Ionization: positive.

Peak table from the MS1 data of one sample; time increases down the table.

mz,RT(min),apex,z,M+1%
508.478,16.02,3.3e1,-,-
570.589,16.02,2.7e1,-,-
625.633,16.02,2.5e1,-,-
112.082,16.02,1.9e1,-,-
557.577,16.02,1.5e1,-,-
651.656,16.03,3.2e1,-,-
642.578,16.03,3.0e1,-,-
663.653,16.03,2.5e1,-,-
715.190,16.03,2.4e1,-,-
601.546,16.03,2.3e1,-,-
712.637,16.03,1.8e1,-,-
653.650,16.03,1.8e1,-,-
600.420,16.04,4.1e1,-,-
553.542,16.04,3.9e1,-,-
522.501,16.04,3.9e1,-,-
586.514,16.04,3.7e1,-,-
560.506,16.04,3.4e1,-,-
577.544,16.04,3.2e1,-,-
672.639,16.04,2.9e1,-,-
102.085,16.04,1.7e1,-,-
114.019,16.04,8.5e0,-,-
648.633,16.05,5.4e1,-,-
540.540,16.05,4.7e1,-,-
339.351,16.05,2.3e1,-,-
763.502,16.05,1.5e1,-,-
483.459,16.05,1.2e1,-,-
616.586,16.06,4.7e1,-,-
677.678,16.06,3.0e1,-,-
633.607,16.06,2.6e1,-,-
145.955,16.06,2.3e1,-,-
470.474,16.06,1.5e1,-,-
705.714,16.06,1.5e1,-,-
674.642,16.07,3.6e1,-,-
141.978,16.07,3.0e1,-,-
528.538,16.07,2.3e1,-,-
624.622,16.08,4.6e1,-,-
600.533,16.08,3.6e1,-,-
603.553,16.08,3.2e1,-,-
293.285,16.08,2.6e1,-,-
335.284,16.08,9.7e0,-,-
524.522,16.08,4.9e1,-,-
526.525,16.08,3.3e1,-,-
601.516,16.08,2.6e1,-,-
611.624,16.08,2.1e1,-,-
707.474,16.08,1.5e1,-,-
666.676,16.09,4.5e1,-,-
658.622,16.09,3.8e1,-,-
628.576,16.09,3.3e1,-,-
498.495,16.09,3.2e1,-,-
532.473,16.09,2.8e1,-,-
647.611,16.09,2.3e1,-,-
535.487,16.09,2.3e1,-,-
927.251,16.09,2.1e1,-,-
509.478,16.09,1.8e1,-,-
489.368,16.09,1.4e1,-,-
563.525,16.10,3.3e1,-,-
661.653,16.10,2.2e1,-,-
670.632,16.10,1.9e1,-,-
653.675,16.10,1.8e1,-,-
679.674,16.11,2.1e1,-,-
406.326,16.12,5.4e1,-,-
494.470,16.12,2.0e1,-,-
707.481,16.12,1.7e1,-,-
597.502,16.12,1.6e1,-,-
105.955,16.12,1.4e1,-,-
708.545,16.12,1.4e1,-,-
406.333,16.13,5.4e1,-,-
522.500,16.13,4.1e1,-,-
586.518,16.13,2.9e1,-,-
587.518,16.13,2.3e1,-,-
523.487,16.13,2.2e1,-,-
384.352,16.13,2.0e1,-,-
380.333,16.13,1.5e1,-,-
570.447,16.13,1.3e1,-,-
341.263,16.13,1.3e1,-,-
139.991,16.13,5.4e1,-,-
588.535,16.13,3.8e1,-,-
644.603,16.13,3.7e1,-,-
182.967,16.13,3.5e1,-,-
600.548,16.13,2.7e1,-,-
537.516,16.13,2.6e1,-,-
453.792,16.13,1.6e1,-,-
507.471,16.13,1.3e1,-,-
650.652,16.14,5.4e1,-,-
510.498,16.14,3.5e1,-,-
534.504,16.14,3.0e1,-,-
561.514,16.14,2.7e1,-,-
541.556,16.14,1.9e1,-,-
514.542,16.14,1.6e1,-,-
715.187,16.14,1.4e1,-,-
636.635,16.15,5.3e1,-,-
660.637,16.15,4.2e1,-,-
102.129,16.15,2.9e1,-,-
532.494,16.15,2.3e1,-,-
413.272,16.15,1.9e1,-,-
596.602,16.16,4.9e1,-,-
508.490,16.16,3.5e1,-,-
443.334,16.16,2.7e1,-,-
670.611,16.16,2.4e1,-,-
663.659,16.16,2.2e1,-,-
555.557,16.16,2.1e1,-,-
687.625,16.16,1.7e1,-,-
716.706,16.16,1.6e1,-,-
682.610,16.16,1.5e1,-,-
616.576,16.17,4.8e1,-,-
624.636,16.17,4.6e1,-,-
591.558,16.17,3.7e1,-,-
645.601,16.17,2.8e1,-,-
520.481,16.17,2.2e1,-,-
689.675,16.17,1.9e1,-,-
621.604,16.18,4.3e1,-,-
540.548,16.18,4.1e1,-,-
639.639,16.18,3.4e1,-,-
678.687,16.18,2.9e1,-,-
612.638,16.18,2.4e1,-,-
598.507,16.18,2.4e1,-,-
371.274,16.18,2.3e1,-,-
696.628,16.18,1.8e1,-,-
694.685,16.18,1.7e1,-,-
505.445,16.18,1.4e1,-,-
722.721,16.18,1.3e1,-,-
631.580,16.19,3.3e1,-,-
429.323,16.19,2.0e1,-,-
511.481,16.19,1.9e1,-,-
720.727,16.19,1.8e1,-,-
533.476,16.19,1.7e1,-,-
667.605,16.19,1.4e1,-,-
648.639,16.19,4.4e1,-,-
652.667,16.19,4.3e1,-,-
579.555,16.19,4.2e1,-,-
676.659,16.19,4.1e1,-,-
401.290,16.19,3.6e1,-,-
339.342,16.19,2.8e1,-,-
407.330,16.19,2.4e1,-,-
700.664,16.19,2.3e1,-,-
714.674,16.19,2.2e1,-,-
501.385,16.19,1.4e1,-,-
170.097,16.19,1.0e1,-,-
662.658,16.20,4.8e1,-,-
638.637,16.20,4.3e1,-,-
548.517,16.20,4.1e1,-,-
680.694,16.20,3.0e1,-,-
593.568,16.21,4.1e1,-,-
111.519,16.21,3.5e1,-,-
661.612,16.21,2.6e1,-,-
525.516,16.21,2.4e1,-,-
796.524,16.21,1.0e1,-,-
605.577,16.22,4.2e1,-,-
553.540,16.22,3.0e1,-,-
702.681,16.22,2.5e1,-,-
145.954,16.22,2.1e1,-,-
514.516,16.22,1.6e1,-,-
648.632,16.23,5.0e1,-,-
143.961,16.23,4.6e1,-,-
646.621,16.23,4.5e1,-,-
496.484,16.23,3.0e1,-,-
541.538,16.23,2.3e1,-,-
521.475,16.23,1.7e1,-,-
473.332,16.23,1.6e1,-,-
630.589,16.24,4.9e1,-,-
182.191,16.24,3.8e1,-,-
170.093,16.24,1.5e1,-,-
441.320,16.24,1.5e1,-,-
544.484,16.24,1.2e1,-,-
602.546,16.24,4.3e1,-,-
676.669,16.24,3.3e1,-,-
105.961,16.24,1.1e1,-,-
138.980,16.24,9.1e0,-,-
524.509,16.25,4.2e1,-,-
644.617,16.25,3.1e1,-,-
617.577,16.25,3.0e1,-,-
601.533,16.25,2.8e1,-,-
570.597,16.25,1.9e1,-,-
710.640,16.25,1.7e1,-,-
673.627,16.25,1.7e1,-,-
747.553,16.25,1.5e1,-,-
512.515,16.26,3.9e1,-,-
510.498,16.26,3.7e1,-,-
401.296,16.26,3.1e1,-,-
102.131,16.26,2.5e1,-,-
339.348,16.26,2.0e1,-,-
567.420,16.26,1.9e1,-,-
657.610,16.26,1.8e1,-,-
588.541,16.27,4.1e1,-,-
647.622,16.27,3.7e1,-,-
112.085,16.27,2.5e1,-,-
141.984,16.27,2.5e1,-,-
514.525,16.27,1.5e1,-,-
498.375,16.27,1.1e1,-,-
662.648,16.28,5.2e1,-,-
591.547,16.28,4.1e1,-,-
100.510,16.28,3.5e1,-,-
595.596,16.28,3.3e1,-,-
429.315,16.28,2.7e1,-,-
790.586,16.28,1.0e1,-,-
621.601,16.29,3.9e1,-,-
690.684,16.29,3.2e1,-,-
102.079,16.29,2.3e1,-,-
716.698,16.29,2.2e1,-,-
656.608,16.30,3.1e1,-,-
